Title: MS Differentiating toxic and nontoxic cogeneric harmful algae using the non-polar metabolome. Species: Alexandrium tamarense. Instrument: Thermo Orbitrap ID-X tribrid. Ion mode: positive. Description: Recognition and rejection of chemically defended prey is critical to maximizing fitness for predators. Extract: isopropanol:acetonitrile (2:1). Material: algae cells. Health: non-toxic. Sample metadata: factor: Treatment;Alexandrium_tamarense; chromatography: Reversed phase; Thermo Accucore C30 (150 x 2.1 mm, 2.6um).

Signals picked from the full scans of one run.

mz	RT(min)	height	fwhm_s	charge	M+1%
828.526	2.42	8.1e5	3	1	36
838.583	2.42	7.1e5	3	1	61
582.407	2.42	6.3e5	3	-	-
812.588	2.42	5.8e5	4	1	59
250.178	2.42	5.4e5	4	-	-
581.399	2.42	5.4e5	6	-	-
954.540	2.42	4.8e5	4	1	58
669.548	2.42	4.3e5	3	-	-
820.519	2.42	4.1e5	4	1	43
835.497	2.42	3.7e5	4	-	-
415.237	2.42	3.5e5	4	-	-
940.614	2.42	3.3e5	6	-	-
902.614	2.43	2.3e6	6	1	53
730.568	2.43	1.9e6	3	1	49
738.552	2.43	7.2e5	3	-	-
826.568	2.43	7.0e5	4	1	42
833.481	2.43	6.3e5	5	1	51
654.437	2.43	6.3e5	4	-	-
659.392	2.43	5.1e5	5	-	-
173.449	2.43	4.0e5	8	-	-
745.514	2.43	3.4e5	5	-	-
849.552	2.43	3.3e5	4	-	-
686.541	2.44	2.7e6	3	1	37
643.436	2.44	2.5e6	4	1	44
918.609	2.44	2.1e6	6	1	58
732.616	2.44	7.3e5	4	1	41
880.593	2.44	5.7e5	3	1	60
691.497	2.44	5.5e5	2	-	-
628.195	2.44	5.0e5	3	-	-
715.608	2.44	4.3e5	6	-	-
740.552	2.44	3.9e5	3	1	41
347.316	2.45	2.3e6	3	1	24
364.342	2.45	2.0e6	3	1	27
798.573	2.45	1.5e6	6	1	45
369.298	2.45	1.4e6	3	1	18
778.502	2.45	1.3e6	3	1	63
228.196	2.45	1.1e6	9	-	-
338.342	2.45	1.1e6	13	1	20
384.347	2.45	7.6e5	15	1	27
829.542	2.45	5.8e5	3	1	59
900.598	2.45	5.7e5	3	1	62
647.471	2.45	5.1e5	3	-	-
957.649	2.45	5.0e5	8	-	-
706.432	2.45	4.4e5	3	-	-
638.442	2.45	3.3e5	11	-	-
436.400	2.45	3.3e5	4	-	-
818.578	2.46	1.8e6	6	1	48
960.633	2.46	1.8e6	3	1	59
728.425	2.46	1.1e6	3	-	-
392.373	2.46	8.3e5	3	1	22
643.397	2.46	5.5e5	7	-	-
641.381	2.46	5.0e5	3	-	-
430.353	2.46	4.4e5	3	-	-
702.494	2.46	3.6e5	6	-	-
702.479	2.46	3.6e5	3	-	-
1002.680	2.46	3.5e5	3	1	50
802.583	2.47	1.4e6	6	1	42
778.526	2.47	1.4e6	3	1	57
303.289	2.47	6.2e5	3	-	-
719.450	2.47	4.4e5	3	1	62
900.620	2.47	4.3e5	2	1	65
882.586	2.47	3.8e5	3	-	-
801.571	2.47	3.8e5	3	-	-
608.473	2.47	3.6e5	3	-	-
734.463	2.47	3.3e5	3	1	53
866.578	2.48	2.2e6	4	1	66
926.635	2.48	1.9e6	4	1	65
742.526	2.48	9.3e5	3	1	45
681.434	2.48	6.7e5	4	1	39
696.526	2.48	5.7e5	3	1	38
429.405	2.48	5.5e5	9	-	-
746.520	2.48	5.2e5	3	-	-
978.667	2.48	4.5e5	3	1	71
665.418	2.48	3.4e5	4	1	61
902.395	2.49	3.2e6	3	1	57
930.426	2.49	2.3e6	3	1	50
664.479	2.49	1.6e6	4	1	34
972.473	2.49	1.5e6	4	1	67
704.510	2.49	1.4e6	3	1	41
986.489	2.49	1.1e6	3	1	57
676.478	2.49	9.8e5	4	1	41
409.452	2.49	8.0e5	3	1	38
885.368	2.49	7.2e5	3	1	57
746.557	2.49	6.7e5	3	1	52
760.573	2.49	5.2e5	3	1	58
907.350	2.49	4.0e5	3	1	44
883.570	2.49	3.6e5	3	1	41
688.494	2.50	1.1e6	4	1	50
715.460	2.50	6.1e5	4	1	37
713.462	2.50	5.3e5	3	1	60
844.437	2.50	3.1e5	3	-	-
886.583	2.50	3.1e6	4	1	54
889.602	2.50	2.7e6	9	1	35
805.566	2.50	1.3e6	8	1	25
760.536	2.50	7.2e5	3	1	44
700.478	2.50	4.3e5	3	1	40
816.541	2.50	3.9e5	4	1	37
471.452	2.50	3.8e5	8	-	-
844.594	2.50	3.6e5	3	1	50
786.552	2.51	2.0e6	5	1	57
940.651	2.51	8.2e5	4	1	69
652.500	2.51	7.5e5	3	1	34
790.574	2.51	4.7e5	8	-	-
749.439	2.51	4.7e5	3	1	44
566.463	2.51	4.2e5	3	-	-
515.392	2.51	3.7e5	3	-	-
964.651	2.52	2.3e6	3	1	54
756.541	2.52	1.4e6	3	1	34
784.476	2.52	7.8e5	3	1	39
487.447	2.52	5.5e5	7	1	29
244.191	2.52	4.8e5	9	-	-
538.468	2.52	4.4e5	3	-	-
430.364	2.52	4.0e5	6	1	37
346.310	2.52	3.4e5	3	-	-
625.425	2.53	2.3e6	5	1	46
473.431	2.53	1.1e6	8	1	22
565.404	2.53	7.7e5	7	1	55
752.510	2.53	5.1e5	3	1	43
780.541	2.53	4.3e5	4	1	51
728.510	2.54	2.5e6	4	1	47
854.614	2.54	1.2e6	3	1	64
500.373	2.54	8.6e5	3	1	37
950.635	2.54	5.7e5	4	1	59
860.625	2.54	5.1e5	3	1	38
962.648	2.55	2.0e6	3	1	78
917.591	2.55	1.0e6	3	1	51
934.617	2.55	8.9e5	4	1	59
494.442	2.55	6.9e5	3	1	38
471.366	2.55	6.8e5	4	1	34
449.384	2.55	3.9e5	3	-	-
1110.621	2.55	3.6e5	5	1	47
716.510	2.55	3.3e5	4	-	-
919.556	2.55	3.1e5	4	1	58
312.326	2.56	2.4e6	4	1	18
522.436	2.56	5.8e5	3	-	-
608.473	2.56	5.6e5	3	1	30
744.583	2.56	3.6e5	3	1	38
422.384	2.57	3.0e6	3	1	31
714.446	2.57	2.2e6	3	1	41
628.472	2.57	1.4e6	3	1	44
450.415	2.57	9.2e5	3	1	23
492.462	2.57	4.4e5	3	-	-
882.609	2.57	3.4e5	4	1	66
668.489	2.57	3.3e5	6	-	-
605.397	2.57	3.2e5	5	-	-
427.339	2.58	1.4e6	3	1	25
802.477	2.58	1.4e6	3	1	46
405.357	2.58	1.2e6	3	1	26
864.583	2.58	7.3e5	5	1	60
660.462	2.58	5.8e5	9	-	-
863.615	2.58	4.6e5	3	1	65
881.648	2.58	3.8e5	3	1	45
640.457	2.58	3.6e5	13	1	36
934.553	2.58	3.4e5	5	1	67
804.562	2.59	2.8e6	9	-	-
830.578	2.59	1.3e6	4	1	59
848.588	2.59	1.1e6	3	-	-
956.646	2.59	8.4e5	5	-	-
922.553	2.59	6.0e5	3	1	43
954.516	2.59	5.8e5	3	-	-
834.600	2.59	5.3e5	4	1	48
868.570	2.59	4.9e5	8	-	-
700.557	2.59	4.6e5	3	1	49
898.641	2.59	4.2e5	3	-	-
772.573	2.59	3.9e5	3	-	-
834.610	2.59	3.5e5	4	1	74
1019.495	2.59	3.3e5	4	1	60
700.455	2.59	3.3e5	3	-	-
846.609	2.60	2.6e6	11	-	-
1875.071	2.60	2.1e6	3	1	119
974.584	2.60	1.8e6	3	1	54
396.326	2.60	8.2e5	3	1	21
578.406	2.60	7.8e5	3	1	37
972.549	2.60	7.3e5	3	1	47
1880.026	2.60	6.4e5	3	1	98
702.494	2.60	6.1e5	3	1	51
656.531	2.60	5.9e5	3	1	36
828.584	2.60	5.6e5	6	1	61
1002.688	2.60	5.0e5	7	1	59
605.420	2.60	4.1e5	4	1	41
1016.631	2.60	3.9e5	3	1	74
799.729	2.60	3.7e5	3	1	52
311.237	2.60	3.5e5	6	-	-
852.599	2.61	2.0e6	4	1	60
766.526	2.61	1.7e6	3	1	57
546.437	2.61	6.8e5	5	1	26
912.620	2.61	5.8e5	6	1	65
848.616	2.61	4.4e5	3	-	-
850.528	2.61	4.1e5	2	1	52
847.576	2.61	3.5e5	4	-	-
758.484	2.61	3.3e5	3	-	-
870.577	2.61	3.2e5	10	-	-
378.358	2.62	2.5e6	3	1	19
361.331	2.62	1.7e6	3	1	26
826.604	2.62	1.2e6	5	1	37
749.797	2.62	7.4e5	3	1	68
406.389	2.62	6.9e5	3	-	-
383.313	2.62	6.8e5	4	-	-
678.494	2.62	6.3e5	4	1	48
293.248	2.62	4.5e5	2	-	-
